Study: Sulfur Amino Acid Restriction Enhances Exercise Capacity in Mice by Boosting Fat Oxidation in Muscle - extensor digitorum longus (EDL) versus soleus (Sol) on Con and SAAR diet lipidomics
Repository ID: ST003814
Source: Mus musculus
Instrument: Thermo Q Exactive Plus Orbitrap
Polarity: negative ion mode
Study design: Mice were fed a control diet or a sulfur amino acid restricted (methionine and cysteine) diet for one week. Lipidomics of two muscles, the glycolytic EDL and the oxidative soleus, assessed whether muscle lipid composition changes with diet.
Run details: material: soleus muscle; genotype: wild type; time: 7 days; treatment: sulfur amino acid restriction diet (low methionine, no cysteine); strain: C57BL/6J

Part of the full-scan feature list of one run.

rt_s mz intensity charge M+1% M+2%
882 550.390 3.5e5 1 43 -
882 561.326 2.5e5 1 38 -
882 721.671 1.9e5 1 51 -
882 454.369 1.2e5 - - -
882 831.595 8.8e4 - - -
882 831.645 8.2e4 - - -
883 449.436 3.4e5 1 29 -
883 561.452 3.1e5 - - -
883 488.052 1.3e5 - - -
883 298.943 1.3e5 - - -
883 922.616 7.7e4 - - -
885 725.532 2.9e5 1 29 -
885 818.567 2.8e5 1 58 -
885 453.395 2.5e5 1 41 -
885 770.568 1.8e5 - - -
885 381.229 1.7e5 - - -
885 486.055 1.3e5 - - -
885 854.591 1.3e5 - - -
885 709.645 8.8e4 - - -
885 904.287 8.7e4 - - -
885 736.225 6.9e4 - - -
885 227.165 6.7e4 - - -
885 563.541 6.6e4 - - -
886 535.356 5.1e5 1 36 35
886 778.595 5.0e5 1 57 -
886 369.301 3.9e5 1 25 -
886 847.580 3.2e5 - - -
886 926.566 1.3e5 - - -
886 823.566 1.3e5 - - -
886 719.616 1.2e5 - - -
886 441.250 1.2e5 - - -
886 872.576 1.2e5 - - -
886 831.536 9.8e4 - - -
886 672.577 8.4e4 - - -
886 836.419 7.8e4 - - -
886 679.589 7.2e4 - - -
888 832.607 4.0e5 1 47 28
888 621.474 3.6e5 1 43 -
888 918.623 3.5e5 1 66 21
888 846.565 2.1e5 - - -
888 902.565 1.4e5 - - -
888 872.626 1.3e5 - - -
888 523.510 8.1e4 - - -
889 858.564 5.6e5 - - -
889 840.556 1.7e5 - - -
889 707.656 1.6e5 1 59 -
889 289.032 9.3e4 - - -
889 865.579 7.0e4 - - -
890 437.436 3.6e5 - - -
890 802.596 1.6e5 - - -
890 495.442 1.2e5 - - -
890 587.526 8.7e4 - - -
890 661.614 7.6e4 - - -
890 807.706 7.2e4 - - -
890 794.409 6.7e4 - - -
890 273.063 6.7e4 - - -
892 705.677 1.1e5 - - -
892 851.499 1.0e5 - - -
892 984.880 7.9e4 - - -
892 549.525 7.5e4 - - -
893 813.596 6.0e5 1 53 -
893 787.658 4.0e5 1 48 -
893 799.691 2.7e5 1 54 -
893 965.760 2.5e5 - - -
893 797.603 2.4e5 1 64 -
893 815.561 2.3e5 - - -
893 551.340 2.2e5 1 48 -
893 857.594 2.2e5 - - -
893 525.415 2.2e5 1 37 -
893 671.574 2.0e5 - - -
893 888.513 1.9e5 1 62 -
893 890.466 1.8e5 1 55 -
893 758.615 1.8e5 - - -
893 793.627 1.8e5 - - -
893 964.506 1.7e5 1 48 -
893 831.558 1.7e5 - - -
893 691.661 1.6e5 1 50 -
893 689.646 1.6e5 - - -
893 531.442 1.3e5 - - -
893 747.684 1.2e5 - - -
893 667.598 1.0e5 - - -
893 914.327 9.7e4 - - -
893 981.769 7.9e4 - - -
895 746.639 4.2e5 - - -
895 695.631 4.1e5 1 47 -
895 729.616 3.8e5 - - -
895 775.615 3.8e5 - - -
895 792.263 3.7e5 1 30 -
895 619.603 2.7e5 1 47 -
895 683.595 2.4e5 1 66 -
895 751.695 2.4e5 1 50 -
895 789.803 2.2e5 - - -
895 625.516 2.1e5 - - -
895 503.265 1.9e5 - - -
895 760.301 1.8e5 - - -
895 647.489 1.8e5 1 48 -
895 597.473 1.7e5 - - -
895 845.461 1.7e5 - - -
895 725.641 1.7e5 - - -
895 758.968 1.5e5 - - -
895 955.845 1.5e5 1 71 -
895 449.254 1.4e5 - - -
895 721.645 1.4e5 - - -
895 493.463 1.3e5 - - -
895 598.497 1.1e5 - - -
895 761.940 1.0e5 - - -
895 327.233 1.0e5 - - -
895 744.286 9.4e4 - - -
895 996.789 9.3e4 - - -
895 742.996 9.0e4 - - -
895 662.970 8.5e4 - - -
895 658.542 8.5e4 - - -
895 684.607 8.4e4 - - -
895 993.790 8.4e4 - - -
895 791.846 8.4e4 - - -
895 509.494 8.2e4 - - -
895 773.638 7.3e4 - - -
895 416.022 7.1e4 - - -
895 635.599 6.9e4 - - -
896 760.532 5.5e5 1 59 -
896 804.612 4.3e5 1 62 23
896 555.536 2.6e5 1 41 -
896 598.541 2.1e5 - - -
896 773.670 1.6e5 - - -
896 932.535 9.8e4 - - -
896 758.650 8.7e4 - - -
896 737.668 8.1e4 - - -
896 651.629 7.5e4 - - -
896 950.768 7.4e4 - - -
896 805.727 7.3e4 - - -
897 561.452 5.2e5 - - -
897 673.337 1.7e5 - - -
897 635.634 1.6e5 - - -
897 835.505 1.6e5 - - -
897 700.356 1.6e5 1 42 -
897 967.761 1.0e5 - - -
897 998.767 9.9e4 - - -
897 665.966 8.7e4 - - -
897 777.628 8.7e4 - - -
897 675.336 8.3e4 - - -
897 819.745 6.8e4 - - -
899 728.356 2.4e5 - - -
899 223.028 2.0e5 - - -
899 463.452 1.8e5 - - -
899 765.874 8.8e4 - - -
899 767.225 8.6e4 - - -
899 476.338 8.3e4 - - -
899 404.105 7.4e4 - - -
900 603.572 2.0e5 1 51 -
900 829.535 1.3e5 - - -
900 697.588 1.3e5 - - -
901 848.498 5.9e5 1 57 45
901 663.630 5.6e5 1 47 -
901 954.545 5.0e5 1 57 -
901 824.542 4.0e5 1 42 -
901 713.290 3.4e5 1 32 -
901 686.271 3.2e5 1 34 -
901 875.516 3.0e5 1 55 -
901 736.530 2.1e5 - - -
901 930.541 1.8e5 1 62 -
901 515.389 1.2e5 - - -
901 811.588 8.2e4 - - -
901 906.541 7.5e4 - - -
901 754.665 7.2e4 - - -
903 695.505 4.9e5 1 53 -
903 535.521 3.0e5 1 40 -
903 952.626 2.3e5 1 49 -
903 649.515 1.8e5 - - -
903 824.498 1.8e5 1 47 -
903 930.499 8.7e4 - - -
903 873.591 7.5e4 - - -
904 581.527 2.6e5 1 49 -
904 902.611 2.2e5 1 66 -
904 747.544 1.4e5 - - -
904 851.515 1.3e5 1 51 -
904 846.579 1.3e5 - - -
904 830.632 1.1e5 - - -
904 854.628 1.1e5 - - -
904 898.558 9.3e4 - - -
904 645.558 8.6e4 - - -
904 819.792 8.2e4 - - -
906 875.560 2.5e5 - - -
906 703.661 2.4e5 1 60 -
906 610.542 2.4e5 1 39 -
906 818.308 1.9e5 - - -
906 507.478 1.5e5 - - -
906 882.578 8.1e4 - - -
906 877.529 7.6e4 - - -
906 577.448 6.9e4 - - -
907 835.299 5.5e5 1 34 -
907 673.506 3.6e5 1 63 -
907 782.532 2.8e5 1 47 -
907 876.612 2.4e5 1 53 -
907 956.557 1.2e5 - - -
907 667.496 1.1e5 - - -
907 599.446 1.1e5 - - -
907 988.626 1.0e5 - - -
907 758.488 8.3e4 - - -
908 976.625 3.0e5 1 74 -
908 870.579 2.6e5 1 52 39
908 858.625 2.5e5 1 56 -
908 777.697 7.0e4 - - -
910 843.658 3.6e5 1 48 -
910 493.266 2.4e5 - - -
910 493.250 2.3e5 - - -
910 645.345 2.1e5 1 52 -
910 882.623 1.6e5 1 52 -
910 897.596 1.0e5 - - -
910 898.600 1.0e5 - - -
910 677.334 9.7e4 - - -
910 631.604 9.0e4 - - -
911 617.458 1.2e5 1 50 -
911 467.410 1.1e5 - - -
913 920.638 5.2e5 1 59 -
913 849.598 3.5e5 1 47 -
913 878.627 2.1e5 1 47 -
913 627.132 2.0e5 1 29 76
913 696.613 1.8e5 - - -
913 705.178 1.2e5 - - -
913 780.516 1.0e5 - - -
913 931.598 9.4e4 - - -
913 707.175 6.9e4 - - -
914 769.558 5.9e5 1 28 -
914 683.196 4.7e5 1 40 60
914 904.582 2.0e5 1 67 -
914 677.646 1.2e5 - - -
914 832.608 1.1e5 - - -
914 761.702 1.1e5 - - -
914 669.597 1.1e5 - - -
914 291.160 9.7e4 - - -
914 851.562 8.1e4 - - -
914 247.170 6.9e4 - - -
916 718.540 5.4e5 1 28 -
916 697.506 1.8e5 1 39 -
916 753.564 1.4e5 - - -
916 842.569 9.8e4 - - -
917 886.558 3.0e5 1 57 -
917 449.361 2.7e5 - - -
917 951.679 2.1e5 1 65 -
917 505.406 8.8e4 - - -
917 703.021 8.2e4 - - -
918 509.458 1.8e5 - - -
918 723.544 1.8e5 1 55 -
918 605.457 1.7e5 1 50 -
918 733.709 1.7e5 1 46 -
918 845.635 1.4e5 - - -
918 957.565 6.9e4 - - -
920 832.503 4.4e5 1 53 29
920 625.461 3.3e5 1 42 32
920 693.513 2.5e5 1 54 -
920 850.514 2.4e5 1 49 36
920 837.542 1.6e5 - - -
920 835.505 1.5e5 - - -
920 756.555 1.5e5 1 45 -
920 438.440 1.3e5 - - -
920 619.604 1.3e5 - - -
920 696.485 1.3e5 - - -
920 580.396 1.2e5 - - -
920 855.552 1.0e5 - - -
920 664.309 9.9e4 - - -
920 978.639 8.8e4 - - -
920 775.232 8.5e4 - - -
920 763.273 7.5e4 - - -
921 780.555 3.5e5 1 41 -
921 938.550 2.6e5 1 53 -
921 831.660 2.3e5 1 75 -
921 859.525 2.1e5 1 36 -
921 795.562 1.9e5 - - -
921 608.454 1.5e5 - - -
921 877.532 9.6e4 - - -
921 721.644 8.2e4 - - -
921 699.478 7.5e4 - - -
923 581.435 1.5e5 - - -
923 808.547 1.4e5 - - -
923 393.374 1.2e5 - - -
923 722.303 1.2e5 - - -
923 889.701 1.1e5 - - -
923 791.713 8.6e4 - - -
923 629.574 7.2e4 - - -
924 679.637 6.1e5 1 44 13
924 832.548 4.2e5 1 52 -
924 647.635 1.9e5 1 60 -
924 728.553 1.5e5 - - -
924 808.505 1.4e5 1 54 -
924 682.611 1.1e5 - - -
924 914.550 7.9e4 - - -
924 696.637 7.8e4 - - -
924 553.405 7.0e4 - - -
924 254.221 6.6e4 - - -
925 826.558 2.8e5 1 47 -
925 683.614 1.1e5 - - -
927 677.435 3.8e5 1 50 -
927 800.564 2.0e5 1 51 -
927 858.679 1.2e5 - - -
927 282.280 8.2e4 - - -
927 864.449 7.9e4 - - -
928 609.559 2.1e5 - - -
928 763.716 1.4e5 1 49 -
928 820.776 1.2e5 - - -
928 667.601 1.1e5 - - -
928 848.593 7.6e4 - - -
928 887.685 7.4e4 - - -
930 529.426 5.4e5 1 30 -
930 724.521 4.0e5 - - -
930 678.531 1.5e5 - - -
930 625.439 1.1e5 1 53 -
930 699.545 9.5e4 - - -
930 563.423 8.8e4 - - -
930 848.810 8.4e4 - - -
931 858.561 3.2e5 - - -
931 723.519 2.4e5 - - -
931 610.541 1.9e5 - - -
931 714.545 8.6e4 - - -
932 599.490 2.1e5 - - -
932 799.567 1.7e5 - - -
932 876.574 1.6e5 1 58 -
932 834.525 1.4e5 1 61 -
932 647.575 1.1e5 - - -
932 637.505 1.0e5 - - -
932 521.494 1.0e5 - - -
932 685.592 8.0e4 - - -
932 922.651 7.9e4 - - -
932 940.563 6.8e4 - - -
934 517.405 5.1e5 1 40 -
934 627.304 3.0e5 1 47 -
934 567.282 2.3e5 - - -
934 857.676 2.2e5 - - -
934 383.381 8.9e4 - - -
935 719.531 3.1e5 - - -
935 827.725 1.2e5 - - -
937 750.563 3.1e5 - - -
937 705.652 9.1e4 - - -
937 690.961 7.5e4 - - -
938 748.388 5.1e5 1 38 -
938 722.504 4.2e5 - - -
938 779.583 3.3e5 - - -
938 842.633 2.4e5 - - -
938 776.341 1.9e5 - - -
938 491.484 1.8e5 - - -
938 778.338 1.6e5 - - -
939 598.517 6.0e5 1 42 -
939 701.615 5.8e5 1 36 -
939 770.571 5.1e5 1 48 -
939 259.816 5.1e5 - - -
939 201.802 5.0e5 - - -
939 695.483 3.2e5 1 61 -
939 481.427 2.3e5 - - -
939 243.124 2.3e5 - - -
939 728.324 2.0e5 - - -
939 410.162 2.0e5 - - -
939 726.326 1.9e5 - - -
939 749.704 1.8e5 - - -
939 224.827 1.7e5 - - -
939 219.855 1.6e5 - - -
939 949.765 1.4e5 - - -
939 860.640 1.3e5 - - -
939 644.473 1.3e5 - - -
939 789.736 1.3e5 - - -
939 283.119 1.2e5 - - -
939 258.819 1.2e5 - - -
939 341.161 1.2e5 - - -
939 240.981 1.2e5 - - -
939 299.866 1.1e5 - - -
939 299.114 1.1e5 - - -
939 301.202 1.1e5 - - -
939 794.689 1.1e5 - - -
939 431.229 1.0e5 - - -
939 241.145 9.9e4 - - -
939 802.575 9.2e4 - - -
939 223.840 9.0e4 - - -
939 269.103 8.0e4 - - -
941 242.176 5.6e5 - - -
941 221.843 4.8e5 - - -
941 615.442 4.6e5 1 37 -
941 725.515 4.4e5 1 49 -
941 774.637 4.4e5 1 34 -
941 309.174 4.3e5 - - -
941 669.515 4.0e5 1 40 -
941 215.093 3.9e5 - - -
941 571.498 3.9e5 1 41 -
941 245.103 3.9e5 - - -
941 678.497 3.8e5 1 46 -
941 236.106 3.7e5 - - -
941 453.205 3.5e5 - - -
941 965.760 3.4e5 1 52 31
941 285.207 3.3e5 - - -
941 463.284 3.1e5 1 38 27
941 249.150 3.1e5 - - -
941 788.561 3.0e5 1 46 -
941 808.280 3.0e5 - - -
941 983.877 2.9e5 - - -
941 229.108 2.9e5 - - -
941 733.567 2.9e5 1 62 -
941 333.156 2.9e5 - - -
941 257.140 2.8e5 - - -
941 790.633 2.8e5 1 46 -
941 215.129 2.8e5 - - -
941 997.763 2.7e5 1 49 -
941 273.135 2.4e5 - - -
941 955.846 2.3e5 1 67 -
